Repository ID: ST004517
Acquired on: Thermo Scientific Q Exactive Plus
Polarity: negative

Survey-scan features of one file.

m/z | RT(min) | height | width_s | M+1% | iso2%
91.0037 | 0.12 | 1.4e5 | 5 | - | -
88.9881 | 0.14 | 8.4e5 | 5 | 3 | -
88.0041 | 0.15 | 1.2e5 | 35 | - | -
91.0037 | 0.18 | 1.5e5 | 13 | - | -
87.0088 | 0.18 | 1.3e5 | 10 | - | -
116.9286 | 0.20 | 4.1e5 | 8 | - | -
89.0245 | 0.33 | 7.2e5 | 3 | - | -
88.9880 | 0.35 | 4.7e5 | 4 | - | -
117.0194 | 0.39 | 1.2e5 | 14 | - | -
87.0088 | 0.41 | 1.4e5 | 16 | - | -
88.9881 | 0.46 | 6.9e5 | 8 | - | -
89.0245 | 0.49 | 7.8e5 | 4 | - | -
88.9881 | 0.55 | 7.0e5 | 10 | - | -
116.9286 | 0.58 | 3.7e5 | 5 | - | -
146.9660 | 0.60 | 6.3e5 | 3 | - | -
352.2092 | 0.60 | 7.6e4 | 3 | 16 | -
873.4457 | 0.61 | 8.4e4 | 2 | 39 | -
209.9494 | 0.62 | 8.4e4 | 1 | - | -
175.9687 | 0.62 | 4.8e5 | 3 | - | -
191.9464 | 0.62 | 2.8e5 | 6 | - | -
454.2058 | 0.62 | 1.1e5 | 3 | - | -
275.9063 | 0.62 | 9.1e4 | 3 | - | -
630.8775 | 0.65 | 9.4e5 | 5 | - | -
602.8828 | 0.65 | 8.2e5 | 4 | 57 | 55
472.9249 | 0.65 | 7.1e5 | 4 | - | -
631.8786 | 0.65 | 6.9e5 | 4 | - | -
632.8771 | 0.65 | 6.7e5 | 4 | 51 | 27
746.8581 | 0.65 | 6.1e5 | 3 | 55 | -
473.9259 | 0.65 | 5.1e5 | 4 | - | -
745.8590 | 0.65 | 5.0e5 | 3 | - | -
744.8581 | 0.65 | 5.0e5 | 4 | - | -
474.9227 | 0.65 | 4.9e5 | 3 | 35 | -
614.9003 | 0.65 | 4.6e5 | 3 | - | -
390.9336 | 0.65 | 4.4e5 | 4 | - | -
504.9155 | 0.65 | 3.7e5 | 4 | - | -
358.9446 | 0.65 | 3.5e5 | 5 | - | -
874.8658 | 0.65 | 2.7e5 | 3 | - | -
587.9065 | 0.65 | 2.2e5 | 4 | - | -
753.8682 | 0.65 | 1.6e5 | 3 | - | -
689.8679 | 0.65 | 1.6e5 | 3 | - | -
156.9631 | 0.65 | 1.2e5 | 5 | - | -
262.9302 | 0.65 | 1.1e5 | 5 | - | -
276.9541 | 0.66 | 8.5e5 | 6 | - | -
760.8577 | 0.66 | 7.8e5 | 4 | - | -
762.8577 | 0.66 | 7.0e5 | 3 | 50 | -
116.9862 | 0.66 | 6.2e5 | 5 | - | -
488.9025 | 0.66 | 6.1e5 | 5 | 42 | 51
246.9618 | 0.66 | 5.2e5 | 4 | - | -
305.9269 | 0.66 | 4.3e5 | 5 | - | -
876.8674 | 0.66 | 3.4e5 | 3 | 64 | -
754.3687 | 0.66 | 2.6e5 | 2 | - | -
696.8566 | 0.66 | 2.5e5 | 3 | 90 | -
102.9887 | 0.66 | 2.4e5 | 6 | - | -
818.8492 | 0.66 | 1.9e5 | 3 | 111 | -
941.3317 | 0.66 | 1.7e5 | 3 | 54 | -
86.9937 | 0.66 | 1.6e5 | 6 | - | -
876.3662 | 0.66 | 1.5e5 | 3 | - | -
698.3564 | 0.66 | 1.4e5 | 3 | - | -
218.9461 | 0.66 | 9.2e4 | 4 | - | -
808.7919 | 0.67 | 9.7e5 | 4 | - | -
647.8561 | 0.67 | 9.6e5 | 4 | - | -
634.8377 | 0.67 | 8.7e5 | 3 | 40 | 43
308.9071 | 0.67 | 8.0e5 | 4 | - | -
648.8541 | 0.67 | 7.9e5 | 4 | 32 | -
406.9095 | 0.67 | 7.5e5 | 4 | 18 | 16
422.8872 | 0.67 | 7.5e5 | 3 | 20 | -
761.8587 | 0.67 | 7.2e5 | 4 | 52 | -
892.8452 | 0.67 | 6.1e5 | 2 | 39 | -
655.8440 | 0.67 | 5.9e5 | 3 | - | -
694.7877 | 0.67 | 5.7e5 | 5 | - | -
906.8233 | 0.67 | 5.6e5 | 2 | - | -
907.8255 | 0.67 | 5.6e5 | 3 | - | -
552.8451 | 0.67 | 5.3e5 | 3 | - | -
536.8676 | 0.67 | 5.2e5 | 4 | 41 | -
520.8915 | 0.67 | 4.5e5 | 5 | 37 | -
438.8650 | 0.67 | 4.4e5 | 4 | - | -
704.8457 | 0.67 | 4.4e5 | 3 | 98 | -
118.9663 | 0.67 | 3.8e5 | 5 | - | -
769.3472 | 0.67 | 3.7e5 | 2 | 109 | -
598.3547 | 0.67 | 3.6e5 | 5 | - | -
520.8584 | 0.67 | 3.3e5 | 4 | - | -
770.8474 | 0.67 | 3.1e5 | 2 | - | -
540.8639 | 0.67 | 3.1e5 | 3 | - | -
826.3397 | 0.67 | 3.1e5 | 2 | - | -
704.3461 | 0.67 | 3.0e5 | 3 | - | -
647.3555 | 0.67 | 3.0e5 | 3 | - | -
648.3559 | 0.67 | 2.8e5 | 3 | - | -
827.3386 | 0.67 | 2.8e5 | 3 | - | -
1006.8120 | 0.67 | 2.8e5 | 2 | - | -
158.9841 | 0.67 | 2.3e5 | 6 | - | -
556.8413 | 0.67 | 2.1e5 | 5 | - | -
1005.8143 | 0.67 | 2.1e5 | 3 | - | -
833.8272 | 0.67 | 2.0e5 | 3 | - | -
949.3214 | 0.67 | 2.0e5 | 3 | - | -
639.8659 | 0.67 | 1.9e5 | 3 | 82 | -
884.3554 | 0.67 | 1.7e5 | 3 | 94 | -
786.8223 | 0.67 | 1.7e5 | 3 | - | -
748.8385 | 0.67 | 1.6e5 | 2 | - | -
426.8834 | 0.67 | 1.5e5 | 3 | - | -
321.9047 | 0.67 | 1.2e5 | 5 | - | -
296.9267 | 0.67 | 9.4e4 | 5 | - | -
115.9894 | 0.69 | 4.9e5 | 6 | - | -
245.9648 | 0.69 | 4.7e5 | 4 | - | -
132.9813 | 0.69 | 4.7e5 | 6 | - | -
130.9660 | 0.69 | 4.1e5 | 5 | - | -
312.9035 | 0.69 | 2.7e5 | 4 | - | -
182.9461 | 0.69 | 1.2e5 | 4 | - | -
86.9762 | 0.69 | 1.1e5 | 4 | - | -
303.0626 | 0.71 | 5.8e5 | 2 | - | -
98.9559 | 0.71 | 5.3e5 | 2 | - | -
277.1407 | 0.71 | 1.8e5 | 3 | - | -
242.1148 | 0.73 | 1.0e5 | 3 | - | -
284.1254 | 0.75 | 4.9e5 | 3 | - | -
321.1306 | 0.75 | 4.1e5 | 5 | - | -
335.1577 | 0.75 | 1.6e5 | 4 | - | -
219.0624 | 0.77 | 9.4e5 | 3 | - | -
246.0734 | 0.77 | 5.6e5 | 4 | - | -
303.1200 | 0.77 | 5.5e5 | 8 | - | -
209.0814 | 0.77 | 4.5e5 | 3 | - | -
260.1255 | 0.77 | 4.3e5 | 6 | - | -
167.9974 | 0.77 | 3.6e5 | 5 | - | -
162.0409 | 0.77 | 3.6e5 | 3 | - | -
334.1259 | 0.77 | 3.0e5 | 5 | - | -
202.0128 | 0.77 | 2.1e5 | 3 | - | -
274.1411 | 0.77 | 1.9e5 | 5 | - | -
312.0940 | 0.78 | 9.8e5 | 5 | - | -
286.0604 | 0.78 | 9.1e5 | 3 | - | -
88.9880 | 0.78 | 8.8e5 | 5 | - | -
250.0936 | 0.78 | 7.2e5 | 4 | - | -
147.0431 | 0.78 | 6.8e5 | 2 | - | -
246.1098 | 0.78 | 6.8e5 | 2 | - | -
305.0639 | 0.78 | 6.1e5 | 6 | - | -
711.2201 | 0.78 | 4.9e5 | 7 | - | -
421.0655 | 0.78 | 4.7e5 | 5 | - | -
289.0237 | 0.78 | 4.5e5 | 3 | - | -
307.1149 | 0.78 | 4.4e5 | 3 | - | -
420.0919 | 0.78 | 3.7e5 | 3 | - | -
97.4393 | 0.78 | 3.3e5 | 10 | - | -
752.2674 | 0.78 | 2.4e5 | 5 | - | -
279.0835 | 0.78 | 2.3e5 | 3 | - | -
474.1464 | 0.79 | 8.8e5 | 4 | - | -
311.1099 | 0.79 | 8.6e5 | 5 | - | -
354.1521 | 0.79 | 8.0e5 | 4 | - | -
277.0514 | 0.79 | 8.0e5 | 3 | - | -
280.1039 | 0.79 | 7.9e5 | 7 | - | -
87.0085 | 0.79 | 7.2e5 | 2 | - | -
243.0183 | 0.79 | 7.1e5 | 6 | - | -
268.0863 | 0.79 | 6.7e5 | 3 | - | -
278.0883 | 0.79 | 5.4e5 | 6 | - | -
580.1650 | 0.79 | 5.3e5 | 3 | - | -
369.0677 | 0.79 | 5.0e5 | 4 | - | -
264.0728 | 0.79 | 4.9e5 | 5 | - | -
355.1362 | 0.79 | 4.8e5 | 3 | - | -
468.1865 | 0.79 | 4.5e5 | 3 | - | -
182.9970 | 0.79 | 4.2e5 | 4 | - | -
88.0040 | 0.79 | 4.1e5 | 3 | - | -
230.0073 | 0.79 | 3.8e5 | 4 | - | -
164.0389 | 0.79 | 3.4e5 | 3 | - | -
349.0898 | 0.79 | 2.8e5 | 5 | - | -
277.0235 | 0.79 | 2.4e5 | 3 | - | -
432.2101 | 0.80 | 8.1e5 | 6 | - | -
355.0886 | 0.80 | 6.7e5 | 6 | - | -
347.0756 | 0.80 | 6.5e5 | 5 | - | -
189.0883 | 0.80 | 5.6e5 | 5 | - | -
229.0023 | 0.80 | 4.0e5 | 4 | - | -
665.2141 | 0.80 | 3.2e5 | 7 | - | -
508.1343 | 0.80 | 2.7e5 | 3 | - | -
317.1105 | 0.80 | 2.2e5 | 3 | - | -
192.0516 | 0.80 | 1.6e5 | 5 | - | -
967.3166 | 0.82 | 8.3e5 | 5 | - | -
223.1089 | 0.82 | 7.5e5 | 5 | - | -
185.0570 | 0.82 | 6.6e5 | 5 | - | -
414.1260 | 0.82 | 6.2e5 | 3 | - | -
221.0305 | 0.82 | 5.7e5 | 4 | - | -
480.1027 | 0.82 | 5.1e5 | 2 | - | -
152.9864 | 0.82 | 4.5e5 | 5 | - | -
344.1103 | 0.82 | 3.7e5 | 4 | - | -
430.1207 | 0.82 | 3.2e5 | 5 | - | -
287.0535 | 0.83 | 9.7e5 | 5 | - | -
103.0513 | 0.83 | 9.7e5 | 2 | - | -
222.0985 | 0.83 | 9.2e5 | 4 | - | -
236.0778 | 0.83 | 8.9e5 | 3 | - | -
187.1090 | 0.83 | 8.4e5 | 5 | - | -
371.1197 | 0.83 | 8.1e5 | 3 | - | -
222.0444 | 0.83 | 7.9e5 | 3 | - | -
359.0753 | 0.83 | 7.5e5 | 3 | - | -
100.0404 | 0.83 | 7.0e5 | 3 | - | -
497.1154 | 0.83 | 6.9e5 | 4 | - | -
317.0647 | 0.83 | 6.6e5 | 5 | - | -
285.0836 | 0.83 | 6.0e5 | 3 | - | -
142.0509 | 0.83 | 4.4e5 | 8 | - | -
385.0993 | 0.83 | 4.3e5 | 3 | - | -
244.0941 | 0.83 | 4.1e5 | 4 | - | -
281.0881 | 0.83 | 3.9e5 | 4 | - | -
249.0731 | 0.83 | 3.5e5 | 4 | - | -
503.1619 | 0.83 | 3.4e5 | 5 | - | -
210.0079 | 0.83 | 3.3e5 | 7 | - | -
337.0781 | 0.83 | 2.7e5 | 5 | - | -
417.1252 | 0.83 | 2.5e5 | 5 | - | -
302.1360 | 0.83 | 2.2e5 | 12 | - | -
